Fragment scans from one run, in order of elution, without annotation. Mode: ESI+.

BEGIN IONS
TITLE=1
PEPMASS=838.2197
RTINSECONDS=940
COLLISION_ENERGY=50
110.0715 100
128.9759 40
138.8855 39
145.9305 37
213.0004 45
240.2791 38
286.9240 46
END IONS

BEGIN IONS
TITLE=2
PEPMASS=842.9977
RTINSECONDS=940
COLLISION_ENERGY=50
488.6347 72
536.3027 100
761.8789 71
END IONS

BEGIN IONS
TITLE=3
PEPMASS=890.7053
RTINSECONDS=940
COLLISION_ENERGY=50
400.1647 20
412.2202 23
466.2790 22
467.1881 25
484.2863 19
524.2479 26
538.2234 18
546.2632 20
553.3066 36
554.2963 22
621.3436 18
637.3317 22
654.3559 81
655.3566 24
656.3707 18
693.3785 29
749.4415 27
767.4391 100
768.4490 21
772.4237 43
772.9323 16
807.4295 16
813.4219 18
820.4819 18
831.1330 18
851.4474 18
866.5057 43
884.4809 21
END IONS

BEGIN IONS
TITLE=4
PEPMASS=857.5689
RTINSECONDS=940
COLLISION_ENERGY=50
725.9386 96
854.0057 100
END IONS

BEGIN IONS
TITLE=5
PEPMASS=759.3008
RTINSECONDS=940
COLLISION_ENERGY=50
430.4400 90
749.4733 100
END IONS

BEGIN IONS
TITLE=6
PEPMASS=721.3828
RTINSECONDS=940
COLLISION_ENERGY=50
459.6584 100
END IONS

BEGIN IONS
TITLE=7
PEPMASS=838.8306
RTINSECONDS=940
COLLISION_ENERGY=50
98.7742 21
110.0715 100
120.0812 51
129.1026 29
139.5400 21
155.4749 22
191.2729 21
228.4255 35
END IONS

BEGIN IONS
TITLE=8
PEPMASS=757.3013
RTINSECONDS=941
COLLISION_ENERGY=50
553.3113 47
554.3076 42
563.2968 36
579.5434 39
637.3182 45
654.3593 100
656.3669 52
754.3562 54
END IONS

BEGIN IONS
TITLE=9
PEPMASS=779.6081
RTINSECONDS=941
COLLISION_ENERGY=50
446.0192 100
753.2234 98
END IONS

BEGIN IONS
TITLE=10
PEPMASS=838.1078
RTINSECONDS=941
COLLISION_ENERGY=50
110.0712 100
127.7781 70
228.4163 66
691.2283 60
END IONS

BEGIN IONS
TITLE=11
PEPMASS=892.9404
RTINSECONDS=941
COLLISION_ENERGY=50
553.3189 70
709.0685 61
767.4401 100
857.4155 76
887.1238 72
890.4603 85
END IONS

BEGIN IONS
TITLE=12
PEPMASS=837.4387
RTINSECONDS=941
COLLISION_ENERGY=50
110.0713 96
120.0811 66
129.1028 100
181.9998 39
187.1178 42
282.0107 51
371.1889 42
700.0647 44
END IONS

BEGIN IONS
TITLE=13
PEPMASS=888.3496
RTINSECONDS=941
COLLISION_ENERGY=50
110.0714 100
129.1023 50
352.7849 19
568.5477 21
END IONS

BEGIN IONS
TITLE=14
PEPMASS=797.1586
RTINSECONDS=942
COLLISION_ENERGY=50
467.1857 21
528.3051 23
536.2864 26
538.2246 37
553.3094 69
554.3058 35
577.3245 23
621.3492 24
627.3397 32
637.3224 28
654.3592 100
655.3583 45
656.3666 32
671.3604 23
683.9015 21
693.3853 29
726.3779 29
767.4417 91
768.4503 62
772.4318 41
772.9268 37
773.4183 35
793.5899 27
END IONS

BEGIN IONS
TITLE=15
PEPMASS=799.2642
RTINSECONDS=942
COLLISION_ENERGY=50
566.2943 88
750.4395 100
END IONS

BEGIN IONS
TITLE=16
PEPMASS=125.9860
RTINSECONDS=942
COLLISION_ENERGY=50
58.0389 25
84.9595 73
108.0444 100
END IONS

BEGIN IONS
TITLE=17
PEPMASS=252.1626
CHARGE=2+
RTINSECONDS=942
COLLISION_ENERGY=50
58.0650 16
65.5534 20
76.7195 17
84.0444 26
84.0807 100
100.0763 28
117.1025 37
169.0976 24
352.9520 16
END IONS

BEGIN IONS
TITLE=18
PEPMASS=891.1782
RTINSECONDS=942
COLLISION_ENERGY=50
400.1617 23
417.2145 23
445.2071 21
453.2095 23
466.2770 27
467.1857 22
497.2132 20
524.2498 28
528.2432 23
553.3105 36
637.3358 24
654.3554 100
655.3593 38
667.3580 22
749.4476 30
750.4339 28
767.4464 78
768.4400 51
772.4174 32
772.9215 24
773.4287 29
775.4193 26
777.4336 20
791.4395 22
813.4440 23
820.4839 34
866.5123 33
867.5124 37
END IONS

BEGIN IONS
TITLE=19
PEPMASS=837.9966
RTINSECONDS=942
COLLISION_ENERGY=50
110.0712 100
129.1016 62
264.2524 39
303.9973 43
548.0634 42
626.3336 42
649.6662 48
794.8708 45
END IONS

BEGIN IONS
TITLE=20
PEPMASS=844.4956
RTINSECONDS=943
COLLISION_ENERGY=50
475.5219 77
588.7628 80
767.4502 100
END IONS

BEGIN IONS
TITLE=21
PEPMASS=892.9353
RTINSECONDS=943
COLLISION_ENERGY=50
654.3585 85
725.6025 82
732.6207 100
759.9188 71
767.4471 81
807.4167 100
820.4603 77
END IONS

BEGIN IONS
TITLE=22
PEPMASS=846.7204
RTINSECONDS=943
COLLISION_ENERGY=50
435.9654 81
468.8090 100
654.3586 82
END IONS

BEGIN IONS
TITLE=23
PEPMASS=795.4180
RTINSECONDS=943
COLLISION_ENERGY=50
101.7697 54
160.5851 55
228.4226 100
270.6936 61
END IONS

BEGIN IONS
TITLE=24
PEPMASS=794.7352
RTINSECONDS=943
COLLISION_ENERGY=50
88.0646 62
110.0716 100
133.1690 63
247.2082 59
605.6516 57
END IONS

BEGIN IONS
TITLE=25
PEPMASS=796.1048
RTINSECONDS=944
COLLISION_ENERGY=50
428.5362 83
438.8661 99
439.2462 84
449.3261 83
520.1481 83
549.3162 77
550.0046 100
601.7324 90
607.9401 98
706.7015 99
727.7853 78
770.2833 84
777.0206 84
END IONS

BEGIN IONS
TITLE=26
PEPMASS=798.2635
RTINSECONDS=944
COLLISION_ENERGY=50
1024.6256 78
1806.4934 82
2633.9585 100
3056.2444 87
END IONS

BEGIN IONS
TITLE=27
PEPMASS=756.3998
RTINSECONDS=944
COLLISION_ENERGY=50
84.0807 46
86.0965 30
110.0712 100
343.1396 16
END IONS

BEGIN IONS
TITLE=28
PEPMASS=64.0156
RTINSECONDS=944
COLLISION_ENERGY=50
41.6443 100
44.0562 82
48.7749 91
52.4718 80
END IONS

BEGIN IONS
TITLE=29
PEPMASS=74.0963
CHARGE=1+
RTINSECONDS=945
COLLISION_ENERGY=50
46.0651 11
74.0964 100
END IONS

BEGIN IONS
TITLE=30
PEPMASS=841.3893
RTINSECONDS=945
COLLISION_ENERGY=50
412.2195 18
445.2149 19
467.1905 33
476.2640 16
497.2171 24
524.2490 25
538.2264 24
553.3130 50
554.2967 17
607.3633 16
621.3433 27
637.3225 25
654.3579 100
655.3618 30
693.3730 17
742.4011 17
749.4417 31
767.4455 62
768.4372 34
772.4287 20
772.9372 22
775.4379 21
795.4189 17
796.4191 18
807.4179 25
813.4309 27
820.4824 21
838.9602 21
END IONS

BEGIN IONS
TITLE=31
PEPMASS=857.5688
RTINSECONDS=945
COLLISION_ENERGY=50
725.9313 92
789.9817 100
790.4762 95
END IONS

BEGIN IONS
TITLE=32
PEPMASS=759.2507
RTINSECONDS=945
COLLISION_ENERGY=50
643.7097 94
654.3622 91
745.0748 100
END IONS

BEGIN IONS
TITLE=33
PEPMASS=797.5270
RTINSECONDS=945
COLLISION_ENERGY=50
425.2207 29
467.1850 30
553.3104 29
603.4973 26
637.3437 27
654.3572 78
655.3574 31
656.3823 27
708.3589 25
749.4479 28
767.4434 100
773.4251 36
END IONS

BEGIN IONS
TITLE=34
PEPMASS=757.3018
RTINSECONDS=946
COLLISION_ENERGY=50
400.6540 44
467.1897 56
654.3570 100
749.4420 52
END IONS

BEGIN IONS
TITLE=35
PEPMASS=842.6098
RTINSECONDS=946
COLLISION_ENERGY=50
654.3658 100
720.3014 81
END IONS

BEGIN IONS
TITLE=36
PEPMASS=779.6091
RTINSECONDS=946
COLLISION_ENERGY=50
493.2888 100
END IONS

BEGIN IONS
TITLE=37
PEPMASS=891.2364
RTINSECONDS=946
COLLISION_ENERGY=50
445.2113 26
467.1807 28
476.2570 29
479.2699 25
484.2903 28
524.2487 38
553.3098 64
554.3089 27
637.3442 33
654.3596 98
655.3655 58
656.3589 24
656.8745 31
708.3729 30
726.3840 32
749.4479 37
767.4404 100
768.4454 36
772.4173 39
774.4229 26
775.4421 26
789.4218 28
813.4248 36
821.4752 25
866.5126 35
867.5015 45
878.4605 25
878.7170 31
END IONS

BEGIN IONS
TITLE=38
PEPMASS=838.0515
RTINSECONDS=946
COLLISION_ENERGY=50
93.8782 30
98.9857 30
110.0713 100
129.1029 31
235.8902 30
END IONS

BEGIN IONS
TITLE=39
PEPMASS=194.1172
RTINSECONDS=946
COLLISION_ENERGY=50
58.0651 21
107.0492 26
135.0442 100
194.1165 50
END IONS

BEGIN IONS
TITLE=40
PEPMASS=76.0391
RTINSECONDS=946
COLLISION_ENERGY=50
76.0393 100
END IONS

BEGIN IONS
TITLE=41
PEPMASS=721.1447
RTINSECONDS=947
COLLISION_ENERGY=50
594.3210 78
621.3600 100
640.7221 97
END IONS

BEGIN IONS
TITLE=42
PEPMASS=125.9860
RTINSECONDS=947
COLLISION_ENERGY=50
51.1241 28
72.7327 30
84.9598 44
91.3144 31
100.2599 26
108.0445 100
END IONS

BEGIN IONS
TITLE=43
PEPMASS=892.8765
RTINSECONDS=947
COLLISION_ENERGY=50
429.8545 32
637.3385 48
654.3583 63
767.4421 100
772.4250 40
772.9318 35
885.9545 37
END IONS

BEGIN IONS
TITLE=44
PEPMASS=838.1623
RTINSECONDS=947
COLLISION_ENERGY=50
97.2810 34
110.0713 100
120.0812 34
159.4502 31
261.3890 32
END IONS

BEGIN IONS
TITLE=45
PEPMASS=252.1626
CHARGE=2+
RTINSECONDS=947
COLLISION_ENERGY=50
56.0493 4
58.0651 8
60.0810 5
67.0545 5
82.0652 5
84.0443 10
84.0807 100
85.0527 3
85.0649 7
85.0839 4
100.0756 28
100.5915 6
104.1068 3
117.1021 33
127.0868 7
129.1025 9
130.0869 5
133.6152 8
152.0713 3
169.0973 17
183.1503 5
228.1701 8
243.6510 3
252.1637 4
329.2193 3
357.2136 3
374.2399 3
375.2247 13
END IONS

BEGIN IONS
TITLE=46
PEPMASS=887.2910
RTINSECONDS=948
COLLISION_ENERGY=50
94.0476 25
95.9830 25
110.0717 100
120.0808 45
178.0404 22
325.8412 24
471.0800 25
504.4488 25
586.9323 23
698.9081 25
END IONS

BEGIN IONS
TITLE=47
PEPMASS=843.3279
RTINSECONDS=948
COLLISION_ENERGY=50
412.2190 60
654.3604 100
767.4391 83
773.9276 63
END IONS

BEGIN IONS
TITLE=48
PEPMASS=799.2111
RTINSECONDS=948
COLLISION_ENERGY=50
402.4410 52
612.3884 58
620.8484 55
654.3582 100
656.3614 51
767.4486 73
768.4526 79
END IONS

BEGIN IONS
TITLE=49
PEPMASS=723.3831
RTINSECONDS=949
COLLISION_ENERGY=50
723.1921 77
723.4355 100
1913.2937 76
2917.2317 83
3178.5076 92
END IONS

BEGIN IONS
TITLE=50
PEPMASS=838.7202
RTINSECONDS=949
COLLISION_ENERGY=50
996.6028 79
1473.4404 100
END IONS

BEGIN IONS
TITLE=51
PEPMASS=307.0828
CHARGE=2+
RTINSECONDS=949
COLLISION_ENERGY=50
76.0394 14
83.5153 8
84.0443 100
85.0397 11
94.0083 9
122.1010 8
130.0504 35
131.0457 9
162.0203 10
177.0327 10
177.3262 9
179.0489 11
185.0382 9
228.4221 17
235.0219 12
381.0705 9
566.9684 10
END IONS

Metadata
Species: Homo sapiens (uninfected)
Acquired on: Thermo Orbitrap Exploris 240
Time: 8 h
Health: uninfected
Treatment: vehicle (DMSO)
Material: red blood cells
Sample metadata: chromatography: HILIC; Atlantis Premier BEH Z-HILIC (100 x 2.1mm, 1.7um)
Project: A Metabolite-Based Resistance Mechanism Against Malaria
